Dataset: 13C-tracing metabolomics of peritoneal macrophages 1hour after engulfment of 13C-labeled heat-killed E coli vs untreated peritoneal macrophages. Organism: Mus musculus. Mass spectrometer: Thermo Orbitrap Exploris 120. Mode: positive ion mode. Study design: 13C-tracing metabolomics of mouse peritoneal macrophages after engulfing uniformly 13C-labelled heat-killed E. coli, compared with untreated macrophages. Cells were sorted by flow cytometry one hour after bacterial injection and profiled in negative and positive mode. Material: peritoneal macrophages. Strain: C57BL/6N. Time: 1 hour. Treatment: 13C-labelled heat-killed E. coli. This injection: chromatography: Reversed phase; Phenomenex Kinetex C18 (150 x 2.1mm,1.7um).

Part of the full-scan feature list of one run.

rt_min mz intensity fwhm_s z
2.32 401.341 2.8e5 3 1
2.32 664.464 1.6e5 1 -
2.32 669.419 7.4e4 1 -
2.32 428.269 6.2e4 6 -
2.33 617.933 6.8e5 3 2
2.33 365.136 6.0e5 2 1
2.33 209.154 4.1e5 1 -
2.33 620.437 2.6e5 1 1
2.33 340.357 2.2e5 4 1
2.33 620.411 1.9e5 3 2
2.33 738.505 1.6e5 20 -
2.33 625.393 1.5e5 1 -
2.33 163.075 1.2e5 2 -
2.33 330.264 1.1e5 3 -
2.33 313.143 9.6e4 1 -
2.33 343.154 7.1e4 1 -
2.33 784.077 6.7e4 1 -
2.33 606.942 6.5e4 2 -
2.33 820.585 5.6e4 2 -
2.33 768.554 8.7e5 24 1
2.33 615.455 6.4e5 3 2
2.33 311.219 4.9e5 1 1
2.33 576.411 3.3e5 1 1
2.33 764.523 2.1e5 10 1
2.33 581.366 2.1e5 1 -
2.33 289.237 1.5e5 1 -
2.33 334.295 1.0e5 1 -
2.33 145.122 1.0e5 1 -
2.33 112.520 7.1e4 4 -
2.33 413.287 5.6e4 2 -
2.34 660.489 8.5e4 1 -
2.34 197.154 8.2e4 1 -
2.34 744.075 7.0e4 5 -
2.34 798.093 6.1e4 5 -
2.34 217.105 5.7e4 5 -
2.34 839.563 5.6e4 7 -
2.34 444.309 4.2e5 2 -
2.34 532.385 3.3e5 1 1
2.34 383.204 3.2e5 1 -
2.34 537.340 2.4e5 2 -
